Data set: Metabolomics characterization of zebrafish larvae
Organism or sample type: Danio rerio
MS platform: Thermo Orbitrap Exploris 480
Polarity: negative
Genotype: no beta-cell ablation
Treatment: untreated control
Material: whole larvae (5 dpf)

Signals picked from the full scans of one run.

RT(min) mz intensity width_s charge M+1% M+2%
3.87 224.087 5.9e4 12 - - -
3.87 285.002 5.6e4 15 - - -
3.88 506.325 4.8e5 7 1 26 -
3.88 158.939 2.9e5 14 - - -
3.88 103.015 1.1e5 5 - - -
3.88 838.512 8.8e4 4 2 52 -
3.88 357.102 6.0e4 15 - - -
3.88 502.271 5.6e4 14 - - -
3.90 478.294 6.3e5 8 1 26 -
3.90 808.492 6.3e5 18 1 48 15
3.90 516.323 1.6e5 8 1 32 35
3.90 140.976 1.5e5 12 - - -
3.90 177.860 1.4e5 25 - - -
3.90 343.072 1.1e5 8 - - -
3.90 190.039 9.9e4 21 - - -
3.90 837.507 8.3e4 12 - - -
3.90 277.007 8.0e4 29 - - -
3.90 640.411 6.1e4 5 - - -
3.91 124.991 3.3e5 3 - - -
3.91 204.023 1.4e5 34 - - -
3.91 498.325 5.8e4 5 - - -
3.92 182.862 9.1e4 25 - - -
3.92 220.971 6.7e4 15 - - -
3.93 178.859 1.4e5 24 - - -
3.93 179.860 7.0e4 14 - - -
3.93 182.857 6.3e4 25 - - -
3.94 183.056 1.1e5 15 - - -
3.94 205.035 1.0e5 15 - - -
3.94 100.934 7.9e4 5 - - -
3.95 92.928 5.2e5 7 - - -
3.95 258.055 4.7e5 16 1 12 45
3.95 152.002 4.1e5 10 - - -
3.95 378.077 2.8e5 29 - - -
3.95 223.001 2.5e5 18 - - -
3.95 494.325 2.0e5 7 1 29 -
3.95 199.011 1.9e5 12 - - -
3.95 180.067 1.4e5 16 - - -
3.95 279.093 1.2e5 26 - - -
3.95 192.067 1.2e5 12 - - -
3.95 115.004 1.2e5 27 - - -
3.95 300.040 1.1e5 9 - - -
3.95 476.278 1.1e5 9 - - -
3.95 224.999 1.0e5 14 - - -
3.95 71.014 9.0e4 32 - - -
3.95 176.028 7.4e4 18 - - -
3.95 329.055 5.5e4 12 - - -
3.95 270.020 5.3e4 12 - - -
3.96 356.099 3.5e5 28 - - -
3.96 153.086 3.4e5 49 - - -
3.96 441.081 2.6e5 5 1 23 33
3.96 508.341 2.3e5 6 1 29 -
3.96 332.045 2.2e5 8 1 16 -
3.96 466.294 2.1e5 7 1 24 -
3.96 203.056 1.7e5 10 - - -
3.96 116.024 1.4e5 18 - - -
3.96 187.117 1.2e5 20 - - -
3.96 251.081 1.0e5 9 - - -
3.96 112.999 9.8e4 16 - - -
3.96 208.062 8.7e4 18 - - -
3.96 87.020 7.8e4 14 - - -
3.96 167.035 6.7e4 16 - - -
3.96 173.046 6.4e4 7 - - -
3.96 405.104 6.0e4 50 - - -
3.96 352.013 5.9e4 5 - - -
3.96 464.315 5.4e4 8 - - -
3.98 210.077 7.9e4 10 - - -
3.99 137.036 2.4e5 11 - - -
3.99 141.019 2.2e5 8 - - -
3.99 183.016 1.7e5 14 - - -
3.99 111.020 1.2e5 24 - - -
4.00 255.028 4.6e5 30 1 10 34
4.00 154.026 3.3e5 14 - - -
4.00 95.025 2.2e5 15 - - -
4.00 210.044 1.6e5 12 - - -
4.00 277.096 1.6e5 18 1 21 -
4.00 138.067 1.5e5 31 - - -
4.00 237.017 1.3e5 32 - - -
4.00 373.078 1.1e5 15 - - -
4.00 461.113 8.3e4 10 - - -
4.00 168.037 8.1e4 15 - - -
4.00 212.067 6.1e4 12 - - -
4.01 260.041 6.9e4 37 - - -
4.02 155.866 1.2e5 11 - - -
4.02 103.015 1.0e5 7 - - -
4.02 341.052 6.9e4 10 - - -
4.03 85.030 2.9e5 9 - - -
4.03 893.544 2.7e5 14 1 53 -
4.03 153.869 1.8e5 10 - - -
4.03 398.062 6.2e4 16 - - -
4.03 897.546 6.2e4 16 - - -
4.04 166.103 5.2e5 16 - - -
4.04 162.023 1.5e5 18 - - -
4.04 165.099 7.8e4 16 - - -
4.05 117.056 3.0e5 14 - - -
4.05 103.015 1.0e5 5 - - -
4.05 280.037 7.7e4 8 - - -
4.05 438.299 6.3e4 7 - - -
4.07 112.015 5.9e4 20 - - -
4.08 95.025 2.4e5 5 - - -
4.08 115.040 1.6e5 19 - - -
4.09 117.056 3.1e5 15 - - -
4.10 166.051 2.6e5 16 - - -
4.10 896.545 1.4e5 13 - - -
4.12 208.935 5.0e5 3 - - -
4.12 172.958 3.5e5 3 - - -
4.12 106.041 2.6e5 27 - - -
4.12 141.019 2.0e5 4 - - -
4.12 210.932 1.9e5 5 - - -
4.12 194.906 1.8e5 3 - - -
4.12 232.925 1.1e5 3 - - -
4.12 218.964 8.7e4 3 - - -
4.13 79.030 4.5e5 21 1 6 -
4.17 193.086 3.4e5 22 - - -
4.17 101.024 2.3e5 10 - - -
4.17 187.072 6.5e4 17 - - -
4.18 95.025 2.2e5 4 - - -
4.18 131.010 8.8e4 10 - - -
4.18 137.986 7.7e4 35 - - -
4.18 829.607 6.9e4 42 1 64 -
4.18 148.092 6.2e4 11 - - -
4.18 869.544 6.1e4 18 1 51 -
4.20 259.130 5.5e4 20 - - -
4.21 116.929 4.4e5 35 - - -
4.23 208.935 2.9e5 3 - - -
4.23 159.030 1.3e5 46 - - -
4.23 210.932 1.1e5 3 - - -
4.23 274.068 6.3e4 14 - - -
4.28 165.041 5.0e5 3 - - -
4.28 218.068 4.8e5 3 - - -
4.28 201.113 4.3e5 20 1 13 -
4.28 232.925 4.2e5 3 - - -
4.28 208.935 3.4e5 3 - - -
4.28 85.029 3.2e5 10 - - -
4.28 201.040 3.1e5 23 - - -
4.28 219.051 2.8e5 33 1 9 -
4.28 193.035 2.4e5 3 - - -
4.28 194.906 2.4e5 3 - - -
4.28 313.079 2.1e5 3 - - -
4.28 196.994 1.9e5 5 - - -
4.28 141.020 1.8e5 21 - - -
4.28 239.060 1.6e5 4 - - -
4.28 277.086 1.6e5 25 - - -
4.28 210.932 1.3e5 3 - - -
4.28 242.123 1.3e5 27 - - -
4.28 171.030 1.3e5 28 - - -
4.28 154.947 1.3e5 4 - - -
4.28 218.963 1.1e5 4 - - -
4.28 244.046 1.0e5 25 - - -
4.28 223.028 9.9e4 3 - - -
4.28 105.038 9.7e4 33 - - -
4.28 266.015 6.0e4 27 - - -
4.28 305.018 6.0e4 5 - - -
4.32 174.964 6.1e4 18 - - -
4.33 187.061 6.5e4 14 - - -
4.34 103.015 1.0e5 5 - - -
4.35 158.021 7.5e4 16 - - -
4.36 201.027 1.4e5 14 - - -
4.39 270.040 5.9e5 13 - - -
4.41 215.073 5.7e4 18 - - -
4.43 116.929 4.9e5 27 - - -
4.43 88.004 4.7e5 38 - - -
4.43 271.043 8.9e4 9 - - -
4.43 103.015 8.7e4 5 - - -
4.43 118.016 6.2e4 6 - - -
4.43 115.015 6.1e4 18 - - -
4.44 182.989 2.5e5 146 - - -
4.44 272.037 1.8e5 12 - - -
4.44 287.036 7.2e4 13 - - -
4.44 298.042 6.1e4 15 - - -
4.44 420.080 5.8e4 17 - - -
4.44 114.020 5.5e4 13 - - -
4.44 292.022 5.5e4 10 - - -
4.45 469.134 5.7e5 13 1 25 -
4.45 235.060 4.5e5 16 - - -
4.45 85.030 3.4e5 11 - - -
4.45 297.059 3.1e5 18 1 12 -
4.45 187.025 3.0e5 67 - - -
4.45 293.176 2.2e5 22 - - -
4.45 836.517 2.1e5 54 - - -
4.45 635.195 1.9e5 9 1 21 -
4.45 420.098 1.9e5 12 - - -
4.45 243.034 1.7e5 16 - - -
4.45 73.522 1.5e5 16 - - -
4.45 357.080 1.3e5 12 - - -
4.45 207.040 7.9e4 7 - - -
4.45 333.989 7.5e4 6 - - -
4.45 222.063 7.3e4 25 - - -
4.45 389.055 6.6e4 22 - - -
4.46 104.025 3.1e5 52 - - -
4.46 362.072 3.0e5 22 - - -
4.46 352.043 1.9e5 15 - - -
4.46 280.031 7.3e4 20 - - -
4.46 354.040 6.3e4 16 - - -
4.48 259.112 7.4e4 28 - - -
4.48 819.529 6.9e4 17 - - -
4.48 169.014 5.4e4 37 - - -
4.49 590.179 5.1e5 13 1 20 -
4.49 294.062 3.3e5 21 - - -
4.49 281.249 3.3e5 77 - - -
4.49 845.544 2.5e5 41 - - -
